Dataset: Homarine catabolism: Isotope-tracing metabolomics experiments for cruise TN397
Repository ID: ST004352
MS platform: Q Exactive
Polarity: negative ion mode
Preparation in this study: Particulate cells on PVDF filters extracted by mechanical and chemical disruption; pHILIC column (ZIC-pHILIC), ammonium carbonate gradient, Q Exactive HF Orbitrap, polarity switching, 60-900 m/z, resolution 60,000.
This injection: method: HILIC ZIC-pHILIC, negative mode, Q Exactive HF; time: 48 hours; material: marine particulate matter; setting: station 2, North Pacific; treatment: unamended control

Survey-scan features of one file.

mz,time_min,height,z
151.0616,11.73,5.2e4,-
93.0196,11.73,5.1e4,-
203.0933,11.73,5.1e4,-
116.0243,11.75,1.4e5,-
170.9962,11.75,8.7e4,-
191.0932,11.75,5.6e4,-
188.0558,11.76,4.7e5,-
131.0354,11.76,3.8e5,-
175.0618,11.76,1.7e5,-
61.0270,11.76,1.2e5,-
123.0189,11.76,9.2e4,-
205.1594,11.76,7.0e4,-
157.0113,11.76,6.6e4,-
225.0890,11.76,6.4e4,-
196.0623,11.76,5.5e4,-
397.9886,11.78,5.8e4,-
152.9702,11.80,6.3e4,-
320.0112,11.81,3.1e5,-
213.0735,11.81,9.2e4,-
214.0796,11.81,8.5e4,-
335.0573,11.81,6.5e4,-
259.0412,11.83,1.0e5,-
61.0368,11.83,8.0e4,-
420.1108,11.84,5.8e4,-
164.0821,11.84,5.1e4,-
101.0596,11.86,2.0e5,-
94.0035,11.86,7.0e4,-
158.0463,11.86,6.7e4,-
174.0779,11.86,6.0e4,-
61.0175,11.87,6.0e5,-
129.0376,11.87,1.8e5,-
147.0421,11.87,1.1e5,-
145.9518,11.87,1.0e5,-
315.0809,11.87,9.0e4,-
91.0388,11.87,5.9e4,-
146.0120,11.87,5.0e4,-
61.1154,11.89,2.6e5,-
61.0039,11.89,1.0e5,-
208.0823,11.89,8.6e4,-
188.0228,11.89,7.7e4,-
112.0141,11.89,6.0e4,-
108.0192,11.90,2.4e5,-
161.0824,11.90,1.1e5,-
210.0781,11.90,9.4e4,-
166.0615,11.90,7.7e4,-
174.0666,11.90,5.7e4,-
117.0910,11.90,5.6e4,-
202.0029,11.91,1.5e5,-
186.0252,11.93,5.0e5,1
315.0688,11.93,2.2e5,1
147.0291,11.93,1.2e5,-
129.0184,11.93,8.7e4,-
293.0993,11.93,6.5e4,-
135.9699,11.93,5.4e4,-
168.0270,11.95,2.4e5,-
181.0136,11.95,1.5e5,-
61.0274,11.95,1.2e5,-
217.0826,11.96,1.9e5,-
61.0006,11.98,6.3e5,-
194.9963,11.98,1.5e5,-
249.9701,11.98,1.1e5,-
145.9518,11.98,8.8e4,-
272.0541,11.99,1.9e5,-
146.1367,11.99,6.7e4,-
247.0938,12.02,6.1e4,-
61.0174,12.04,4.5e5,-
84.0191,12.04,1.2e5,-
214.0803,12.04,9.5e4,-
154.0613,12.04,6.1e4,-
177.0775,12.05,1.6e5,-
190.0728,12.05,1.1e5,-
486.0770,12.05,6.0e4,-
63.9994,12.07,9.6e4,-
137.9397,12.07,5.9e4,-
61.0360,12.08,1.3e5,-
61.0052,12.08,8.1e4,-
191.0931,12.08,6.2e4,-
164.0457,12.08,6.2e4,-
115.0502,12.08,5.5e4,-
84.0272,12.08,5.5e4,-
339.0243,12.10,1.2e5,-
320.0539,12.10,8.3e4,-
635.1174,12.10,6.6e4,-
122.0349,12.11,3.0e5,-
341.1088,12.11,1.9e5,-
61.0036,12.11,9.5e4,-
191.0563,12.11,6.8e4,-
157.0113,12.11,6.4e4,-
339.0361,12.11,5.0e4,-
76.9868,12.13,3.6e5,-
214.0811,12.13,1.0e5,-
161.0825,12.13,8.8e4,-
159.0292,12.13,8.7e4,-
61.0165,12.19,5.1e5,-
77.9684,12.19,5.9e4,-
174.0401,12.20,1.1e5,-
213.0735,12.20,8.4e4,-
160.0607,12.22,5.5e5,-
131.0815,12.25,1.8e5,-
174.0877,12.25,1.4e5,-
